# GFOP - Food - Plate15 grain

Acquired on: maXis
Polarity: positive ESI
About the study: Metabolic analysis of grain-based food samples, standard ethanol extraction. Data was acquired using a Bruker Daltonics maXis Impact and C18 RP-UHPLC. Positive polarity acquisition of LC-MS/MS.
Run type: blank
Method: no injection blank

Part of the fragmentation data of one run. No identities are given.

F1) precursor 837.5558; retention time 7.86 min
146.9812, int 8
149.1316, int 4
239.2370, int 4
265.2519, int 7
313.2774, int 5
575.5038, int 27
576.5081, int 8
577.5200, int 100
578.5243, int 39
579.5364, int 10
721.4708, int 7
722.4858, int 3
780.5521, int 17
781.5535, int 8

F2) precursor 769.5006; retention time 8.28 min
146.9801, int 6
184.0734, int 42
195.0012, int 100
196.0045, int 5
337.2766, int 5
575.5055, int 16
576.5159, int 10
577.5192, int 11
597.4865, int 10
598.4928, int 9
599.4940, int 8
601.5172, int 11
602.5286, int 6
629.5525, int 14
630.5458, int 5
721.4943, int 5
758.5663, int 6
769.5013, int 21

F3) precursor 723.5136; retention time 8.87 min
155.0070, int 5
184.0724, int 48
263.2359, int 5
308.2934, int 6
309.2954, int 11
313.2728, int 100
314.2756, int 30
552.5094, int 6
599.5043, int 10
600.5050, int 6
720.5563, int 5
721.4793, int 10

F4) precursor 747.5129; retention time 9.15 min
109.1015, int 5
123.1167, int 7
184.0729, int 89
239.2355, int 7
263.2358, int 9
308.2940, int 7
313.2734, int 22
337.2713, int 10
339.2909, int 11
433.2330, int 19
573.4886, int 6
575.5037, int 100
576.5066, int 38
577.5154, int 10
603.5322, int 26
604.5331, int 12
605.5454, int 18
745.4913, int 9

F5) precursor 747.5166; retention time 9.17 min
123.1163, int 4
184.0729, int 100
185.0747, int 6
239.2356, int 7
263.2376, int 8
308.2933, int 7
313.2706, int 20
337.2736, int 4
339.2894, int 15
433.2322, int 14
573.4825, int 5
575.5042, int 77
576.5077, int 32
577.5164, int 12
603.5329, int 28
604.5368, int 11
605.5460, int 14
745.4998, int 11

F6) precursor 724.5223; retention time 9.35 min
184.0744, int 10
313.2736, int 100
314.2766, int 22
551.5009, int 4
599.5096, int 9
687.4966, int 4

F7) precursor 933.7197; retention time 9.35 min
184.0724, int 6
263.2367, int 4
305.9805, int 4
333.2016, int 6
335.2189, int 11
337.2350, int 5
575.5093, int 4
599.4998, int 8
600.5109, int 5
615.4951, int 5
651.4544, int 6
652.4677, int 4
653.4745, int 7
655.5004, int 4
929.7474, int 5
930.7429, int 7
931.7032, int 54
933.7145, int 100

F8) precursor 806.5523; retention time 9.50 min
146.9804, int 8
184.0726, int 100
185.0757, int 4
623.5014, int 4
747.4946, int 4
806.5422, int 11

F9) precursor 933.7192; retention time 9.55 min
184.0679, int 3
279.2318, int 6
305.9805, int 7
333.2012, int 8
335.2187, int 11
337.2327, int 8
599.5005, int 9
600.5070, int 5
615.4915, int 6
616.4952, int 4
651.4574, int 6
652.4640, int 3
653.4720, int 10
654.4781, int 4
930.7549, int 4
931.5883, int 4
931.6996, int 75
933.7165, int 100

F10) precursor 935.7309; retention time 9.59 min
184.0727, int 3
305.9824, int 5
333.2053, int 5
335.2185, int 9
337.2344, int 8
575.5006, int 3
651.4542, int 3
653.4742, int 6
655.4890, int 5
931.6984, int 11
932.5060, int 3
932.7048, int 28
933.5131, int 3
933.7145, int 91
935.7303, int 100

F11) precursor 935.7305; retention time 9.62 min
305.9802, int 7
333.2026, int 4
335.2180, int 6
337.2354, int 7
575.5051, int 3
599.5110, int 3
651.4581, int 3
653.4796, int 6
654.4815, int 4
655.4870, int 4
931.6995, int 16
932.5067, int 4
932.7070, int 28
933.7152, int 92
935.7318, int 100

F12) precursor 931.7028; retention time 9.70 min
263.2362, int 7
279.2322, int 12
293.2138, int 8
305.9803, int 17
333.2024, int 10
335.2191, int 13
337.2354, int 10
337.2754, int 8
599.5039, int 27
600.5046, int 12
613.4833, int 10
615.4971, int 19
651.4678, int 9
653.4781, int 10
927.7207, int 10
928.7292, int 12
929.7380, int 12
931.7015, int 100

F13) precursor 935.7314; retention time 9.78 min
305.9815, int 4
333.2057, int 3
335.2198, int 5
336.2221, int 2
337.2336, int 7
575.5013, int 2
616.5063, int 2
653.4700, int 4
654.4738, int 2
655.4869, int 4
931.7008, int 12
932.5017, int 3
932.7025, int 21
933.5244, int 3
933.7165, int 63
935.7301, int 100

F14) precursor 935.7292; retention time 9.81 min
279.2291, int 2
305.9819, int 4
333.1996, int 2
335.2172, int 5
337.2328, int 6
599.5002, int 2
653.4760, int 3
655.4871, int 4
656.4977, int 2
931.7014, int 9
932.5042, int 2
932.7033, int 16
933.5203, int 2
933.7161, int 51
935.7313, int 100

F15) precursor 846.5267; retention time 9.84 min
134.0588, int 7
152.0694, int 71
153.0775, int 7
184.0729, int 18
254.0167, int 33
272.0292, int 100
273.0294, int 9
273.1002, int 11
298.2741, int 11
299.2731, int 6
415.2220, int 11
575.5023, int 13
576.5067, int 10
597.4874, int 6
659.6001, int 16
828.5148, int 12
829.5154, int 7
846.5270, int 19

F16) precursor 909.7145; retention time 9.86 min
184.0711, int 12
261.2218, int 14
293.2130, int 10
305.9788, int 50
306.9843, int 15
337.2727, int 11
595.4705, int 11
597.4933, int 18
599.5030, int 37
615.5011, int 20
629.4761, int 31
630.4835, int 13
891.7134, int 9
906.4933, int 24
906.6943, int 11
907.4849, int 9
907.6984, int 44
909.7146, int 100

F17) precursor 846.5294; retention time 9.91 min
152.0705, int 70
184.0738, int 25
254.0177, int 45
272.0289, int 100
273.0345, int 7
273.1003, int 10
275.0781, int 7
280.2674, int 8
298.2801, int 12
307.2617, int 9
415.2251, int 6
575.5018, int 19
576.5074, int 15
597.4865, int 7
659.5935, int 10
660.6036, int 8
828.5148, int 11
846.5217, int 30

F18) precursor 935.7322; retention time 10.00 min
184.0749, int 1
333.2057, int 2
335.2183, int 4
337.2336, int 5
651.4620, int 1
653.4692, int 3
655.4917, int 4
656.4926, int 2
931.7019, int 6
932.7062, int 12
933.7156, int 40
935.7313, int 100

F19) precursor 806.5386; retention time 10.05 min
146.9810, int 5
184.0725, int 100
185.0738, int 3
396.2924, int 4
414.2999, int 5
708.5587, int 10
709.5630, int 6
726.5668, int 4
806.5349, int 44

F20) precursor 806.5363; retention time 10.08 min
146.9801, int 4
184.0732, int 100
185.0753, int 4
396.2924, int 5
414.2963, int 6
568.3039, int 4
708.5574, int 11
709.5579, int 5
726.5673, int 5
727.5746, int 3
806.5314, int 47

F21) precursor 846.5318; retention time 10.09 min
152.0701, int 42
174.0523, int 6
184.0712, int 12
247.0844, int 20
254.0184, int 33
255.0232, int 5
272.0284, int 100
273.0318, int 6
275.1145, int 7
298.2741, int 5
415.2228, int 10
575.5004, int 14
576.5073, int 8
659.6012, int 11
828.5164, int 9
829.5156, int 6
843.6675, int 5
846.5291, int 19

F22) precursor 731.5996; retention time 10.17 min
184.0725, int 100
185.0763, int 4
337.2350, int 13
731.5962, int 19

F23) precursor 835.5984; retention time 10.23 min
184.0726, int 19
261.0994, int 100
262.1010, int 10
283.9973, int 4
575.5009, int 5
577.5223, int 3
832.5474, int 6
833.5614, int 4
835.5959, int 19

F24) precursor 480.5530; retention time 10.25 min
184.0690, int 3
254.2835, int 3
478.3293, int 4
480.5504, int 100

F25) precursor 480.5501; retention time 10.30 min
254.2794, int 3
480.5512, int 100

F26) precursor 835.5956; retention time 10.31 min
184.0732, int 11
261.0993, int 100
262.1035, int 10
283.9972, int 4
575.4985, int 5
832.5621, int 4
835.5991, int 23

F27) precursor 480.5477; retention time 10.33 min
478.3256, int 5
480.5519, int 100

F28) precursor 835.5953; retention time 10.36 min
184.0727, int 16
261.0999, int 100
262.1030, int 13
575.4993, int 4
577.5145, int 3
832.5568, int 5
833.5640, int 4
835.6016, int 17

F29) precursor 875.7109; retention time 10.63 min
151.1474, int 5
184.0734, int 8
268.0055, int 10
275.1186, int 9
283.9946, int 19
297.1004, int 6
303.1469, int 6
307.2588, int 6
577.5175, int 12
595.4683, int 14
596.4774, int 6
597.4886, int 9
599.5002, int 5
872.5900, int 6
872.7032, int 5
873.5698, int 5
873.6230, int 5
875.7120, int 100

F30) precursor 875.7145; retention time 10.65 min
137.1311, int 7
184.0711, int 14
268.0003, int 14
275.1146, int 12
283.9978, int 34
297.1015, int 10
303.9872, int 7
307.2566, int 8
577.5212, int 17
578.5185, int 9
595.4743, int 20
596.4691, int 10
597.4900, int 16
598.4922, int 7
872.5837, int 8
873.6047, int 12
874.1087, int 11
875.7105, int 100

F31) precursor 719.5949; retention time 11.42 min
148.9960, int 10
308.2943, int 7
337.2353, int 51
338.2391, int 10
575.5046, int 19
576.5101, int 6
577.5164, int 3
597.4816, int 7
603.5335, int 6
625.5156, int 5
717.4578, int 3
719.5959, int 100

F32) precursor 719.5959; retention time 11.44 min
95.0852, int 3
120.9652, int 3
148.9980, int 4
306.2812, int 2
308.2983, int 5
313.2655, int 3
337.1721, int 4
337.2359, int 78
338.2400, int 11
467.2584, int 3
575.5040, int 15
576.5084, int 3
597.4847, int 4
601.5217, int 3
603.5215, int 2
717.4930, int 3
719.5967, int 100

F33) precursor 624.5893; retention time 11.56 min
144.0803, int 22
145.0837, int 3
148.0754, int 6
477.9878, int 3
534.5238, int 5
540.0053, int 10
558.0182, int 3
622.0287, int 100
623.0291, int 16

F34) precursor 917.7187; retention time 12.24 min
149.1336, int 3
263.2260, int 5
307.2620, int 6
319.2281, int 7
597.4858, int 6
599.5102, int 4
637.4818, int 9
638.4820, int 5
914.6274, int 4
917.7216, int 100

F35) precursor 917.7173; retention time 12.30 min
147.1161, int 2
307.2652, int 4
597.4852, int 4
598.5009, int 3
599.5021, int 4
600.5134, int 3
637.4449, int 3
637.4846, int 5
638.4973, int 4
877.7316, int 2
917.7232, int 100

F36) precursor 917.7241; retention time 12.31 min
307.2627, int 3
319.2004, int 2
319.2318, int 3
597.4911, int 4
598.4888, int 3
599.4961, int 3
637.4730, int 5
638.4824, int 2
878.7328, int 2
913.7290, int 6
917.7239, int 100

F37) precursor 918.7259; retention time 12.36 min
243.2109, int 3
263.2384, int 4
307.2641, int 4
319.2251, int 9
597.4952, int 7
598.4952, int 4
599.5027, int 6
600.5099, int 4
621.4816, int 4
637.4763, int 14
638.4813, int 6
918.7252, int 100

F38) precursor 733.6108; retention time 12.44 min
184.0735, int 30
337.1909, int 3
337.2348, int 56
338.2385, int 10
733.6088, int 100

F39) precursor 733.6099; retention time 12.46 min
184.0723, int 18
337.2325, int 55
338.2385, int 10
731.0147, int 3
733.6105, int 100

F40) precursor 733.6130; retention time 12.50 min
184.0743, int 12
337.2362, int 73
338.2385, int 16
339.2400, int 3
733.6113, int 100

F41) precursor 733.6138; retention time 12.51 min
184.0732, int 18
337.2347, int 79
338.2372, int 15
339.2411, int 3
733.6119, int 100

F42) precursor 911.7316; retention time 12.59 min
307.2430, int 2
307.2646, int 3
337.2353, int 6
338.2433, int 4
631.4757, int 4
655.4940, int 3
907.6421, int 2
908.6857, int 4
909.7195, int 12
911.7305, int 100

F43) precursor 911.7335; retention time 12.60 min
133.0828, int 1
307.2638, int 3
337.1705, int 2
337.2337, int 11
597.4872, int 3
599.4890, int 2
616.4837, int 1
655.4957, int 3
908.7363, int 2
909.7162, int 5
911.7319, int 100

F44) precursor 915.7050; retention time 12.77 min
307.2655, int 7
317.2110, int 9
318.2094, int 5
337.2369, int 6
635.4642, int 8
636.4658, int 4
637.4734, int 3
911.7257, int 22
912.3483, int 4
912.6689, int 6
912.7336, int 26
913.0092, int 4
913.7411, int 7
915.7052, int 100

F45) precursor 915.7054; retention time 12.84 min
307.2633, int 5
317.2087, int 16
614.4798, int 2
635.4642, int 9
636.4680, int 4
911.7308, int 7
912.7371, int 8
913.7392, int 3
915.7056, int 100

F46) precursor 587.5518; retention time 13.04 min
585.3973, int 3
587.5470, int 100

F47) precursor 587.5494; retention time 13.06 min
587.5480, int 100

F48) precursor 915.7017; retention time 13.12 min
277.2111, int 1
278.2195, int 1
317.2074, int 14
318.2138, int 2
599.4993, int 3
600.5018, int 1
601.5163, int 1
613.4838, int 2
614.4827, int 2
635.4634, int 11
636.4687, int 4
637.4772, int 5
638.4846, int 2
723.4929, int 1
782.5657, int 5
783.5668, int 2
912.7168, int 1
915.7055, int 100

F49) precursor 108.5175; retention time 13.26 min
57.9371, int 33
72.9372, int 34
87.0038, int 26
88.0045, int 16
90.9474, int 43
96.0066, int 20
97.0101, int 53
99.9472, int 100
100.9438, int 16
101.9459, int 34
106.0139, int 32
